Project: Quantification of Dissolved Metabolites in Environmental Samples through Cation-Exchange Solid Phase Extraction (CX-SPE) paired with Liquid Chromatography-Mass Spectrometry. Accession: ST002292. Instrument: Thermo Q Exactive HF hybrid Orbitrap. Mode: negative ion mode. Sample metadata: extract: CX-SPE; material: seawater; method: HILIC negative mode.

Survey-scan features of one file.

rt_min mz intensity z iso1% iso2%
19.46 79.956 4.7e4 - - -
19.46 542.800 4.1e4 - - -
19.47 244.977 4.5e4 - - -
19.47 365.869 4.2e4 - - -
19.47 118.008 3.9e4 - - -
19.49 173.035 5.5e4 - - -
19.52 112.998 6.3e4 - - -
19.52 181.052 3.9e4 - - -
19.52 195.067 3.7e4 - - -
19.56 184.063 1.6e5 - - -
19.56 183.067 1.2e5 - - -
19.56 230.105 8.1e4 - - -
19.56 182.047 5.4e4 - - -
19.56 215.069 4.6e4 - - -
19.56 267.101 4.5e4 - - -
19.56 131.061 4.5e4 - - -
19.56 215.057 4.2e4 - - -
19.56 231.100 4.0e4 - - -
19.56 129.045 3.9e4 - - -
19.57 119.024 2.1e5 - - -
19.57 117.020 9.9e4 - - -
19.57 211.074 7.8e4 - - -
19.57 237.090 6.7e4 - - -
19.57 218.105 5.7e4 - - -
19.57 61.027 5.7e4 - - -
19.57 224.094 5.0e4 - - -
19.57 149.083 4.8e4 - - -
19.57 188.083 4.7e4 - - -
19.57 269.117 4.4e4 - - -
19.57 195.052 4.2e4 - - -
19.57 190.081 4.2e4 - - -
19.59 61.036 7.6e4 - - -
19.59 93.019 4.0e4 - - -
19.59 271.096 4.0e4 - - -
19.61 146.046 4.8e4 - - -
19.62 61.009 3.8e4 - - -
19.62 98.966 3.7e4 - - -
19.64 227.105 4.3e4 - - -
19.65 114.935 7.7e4 - - -
19.65 257.116 4.9e4 - - -
19.67 204.989 6.0e4 - - -
19.67 221.068 3.8e4 - - -
19.72 394.852 3.7e4 - - -
19.74 61.004 4.1e4 - - -
19.75 185.083 1.3e5 - - -
19.75 148.062 7.2e4 - - -
19.75 122.072 6.8e4 - - -
19.75 152.082 4.3e4 - - -
19.75 217.085 4.2e4 - - -
19.75 126.066 4.2e4 - - -
19.75 251.106 4.2e4 - - -
19.75 188.046 4.2e4 - - -
19.75 99.008 3.8e4 - - -
19.77 117.020 1.2e5 - - -
19.77 115.014 8.2e4 - - -
19.77 94.040 7.5e4 - - -
19.77 220.084 6.1e4 - - -
19.77 215.094 5.9e4 - - -
19.77 108.032 5.4e4 - - -
19.77 163.070 4.3e4 - - -
19.77 139.014 3.8e4 - - -
19.79 116.959 6.6e4 - - -
19.79 360.889 4.3e4 - - -
19.87 66.017 3.7e4 - - -
19.92 114.935 7.7e4 - - -
19.92 117.928 3.9e4 - - -
19.93 101.023 1.1e5 - - -
19.93 125.899 6.3e4 - - -
19.95 227.069 4.1e4 - - -
19.97 61.001 3.1e5 - - -
19.97 231.089 4.6e4 - - -
19.97 221.068 4.5e4 - - -
19.97 201.042 3.9e4 - - -
19.97 271.096 3.8e4 - - -
19.97 170.072 3.8e4 - - -
19.98 246.898 4.4e4 - - -
20.00 187.074 4.2e4 - - -
20.00 108.027 4.1e4 - - -
20.02 174.954 8.1e4 - - -
20.02 212.132 6.3e4 - - -
20.02 61.027 4.6e4 - - -
20.02 74.961 4.4e4 - - -
20.02 259.096 4.3e4 - - -
20.03 72.008 9.0e4 - - -
20.03 146.965 6.0e4 - - -
20.05 111.055 2.9e5 - - -
20.05 84.027 1.0e5 - - -
20.05 114.935 7.4e4 - - -
20.05 269.117 3.7e4 - - -
20.07 234.933 4.0e4 - - -
20.13 350.871 5.9e4 - - -
20.15 212.134 5.7e4 - - -
20.16 96.976 3.0e5 - - -
20.21 80.916 1.0e5 - - -
20.21 61.027 5.5e4 - - -
20.21 102.019 4.2e4 - - -
20.21 61.010 3.8e4 - - -
20.23 114.935 8.4e4 - - -
20.23 187.098 4.8e4 - - -
20.25 204.913 8.4e4 - - -
20.25 416.843 5.8e4 - - -
20.26 61.027 5.4e4 - - -
20.30 154.025 3.9e4 - - -
20.31 123.067 4.7e4 - - -
20.31 242.177 4.5e4 - - -
20.31 152.082 3.9e4 - - -
20.33 206.163 4.1e4 - - -
20.35 112.985 8.0e4 - - -
20.38 61.017 8.2e4 - - -
20.40 377.984 4.1e4 - - -
20.43 156.943 8.8e4 - - -
20.43 212.132 6.2e4 - - -
20.43 146.047 3.9e4 - - -
20.44 61.017 8.6e4 - - -
20.44 231.089 4.9e4 - - -
20.44 96.987 4.7e4 - - -
20.46 61.027 5.8e4 - - -
20.46 227.337 4.9e4 - - -
20.46 149.072 4.2e4 - - -
20.49 184.007 9.1e4 - - -
20.53 220.936 3.8e4 - - -
20.54 170.997 4.2e4 - - -
20.56 61.001 3.3e5 - - -
20.56 190.073 2.3e5 - - -
20.56 133.059 1.4e5 - - -
20.56 120.032 4.6e4 - - -
20.56 181.052 4.4e4 - - -
20.58 229.085 7.7e4 - - -
20.58 119.044 4.7e4 - - -
20.59 228.070 6.5e4 - - -
20.61 180.926 5.0e4 - - -
20.61 227.105 3.8e4 - - -
20.63 258.922 4.4e4 - - -
20.64 117.019 9.3e4 - - -
20.66 145.040 4.5e4 - - -
20.69 61.001 2.9e5 - - -
20.69 139.006 7.2e4 - - -
20.71 212.020 5.5e4 - - -
20.72 157.012 7.1e4 - - -
20.77 93.034 1.7e5 - - -
20.77 212.017 5.3e4 - - -
20.77 215.010 4.9e4 - - -
20.79 108.028 4.1e4 - - -
20.81 84.044 6.2e4 - - -
20.81 123.039 5.2e4 - - -
20.81 109.003 4.5e4 - - -
20.81 542.800 3.8e4 - - -
20.82 268.925 1.5e5 - - -
20.82 137.054 8.0e4 - - -
20.82 227.335 4.9e4 - - -
20.82 99.008 4.1e4 - - -
20.82 103.029 3.7e4 - - -
20.84 101.035 9.1e4 - - -
20.84 82.960 3.9e4 - - -
20.86 115.076 1.6e5 - - -
20.86 117.020 1.1e5 - - -
20.86 162.030 1.0e5 - - -
20.86 95.060 9.5e4 - - -
20.86 253.085 4.9e4 - - -
20.86 231.100 4.8e4 - - -
20.86 176.065 4.7e4 - - -
20.86 269.117 4.5e4 - - -
20.86 259.096 4.2e4 - - -
20.86 118.951 4.2e4 - - -
20.86 273.111 4.1e4 - - -
20.87 78.918 9.2e4 - - -
20.87 61.998 7.9e4 - - -
20.87 61.027 6.1e4 - - -
20.87 212.134 4.6e4 - - -
20.87 224.094 4.5e4 - - -
20.89 177.078 3.3e5 - - -
20.89 61.996 2.9e5 - - -
20.89 173.083 1.9e5 - - -
20.89 123.019 1.9e5 - - -
20.89 94.029 1.9e5 - - -
20.89 108.056 1.8e5 - - -
20.89 174.067 1.8e5 - - -
20.89 129.030 1.3e5 - - -
20.89 112.040 1.1e5 - - -
20.89 199.062 1.1e5 - - -
20.89 169.052 1.1e5 - - -
20.89 99.055 1.0e5 - - -
20.89 232.084 8.9e4 - - -
20.89 229.073 7.0e4 - - -
20.89 215.057 6.0e4 - - -
20.89 174.042 5.7e4 - - -
20.89 188.083 5.1e4 - - -
20.89 78.958 5.1e4 - - -
20.89 188.046 4.4e4 - - -
20.89 221.068 4.2e4 - - -
20.89 161.054 4.2e4 - - -
20.89 142.062 4.1e4 - - -
20.89 188.066 4.1e4 - - -
20.89 231.089 3.9e4 - - -
20.89 134.055 3.7e4 - - -
20.91 186.078 3.4e5 - - -
20.91 111.055 3.3e5 - - -
20.91 161.046 3.2e5 - - -
20.91 138.067 3.2e5 - - -
20.91 152.046 2.8e5 - - -
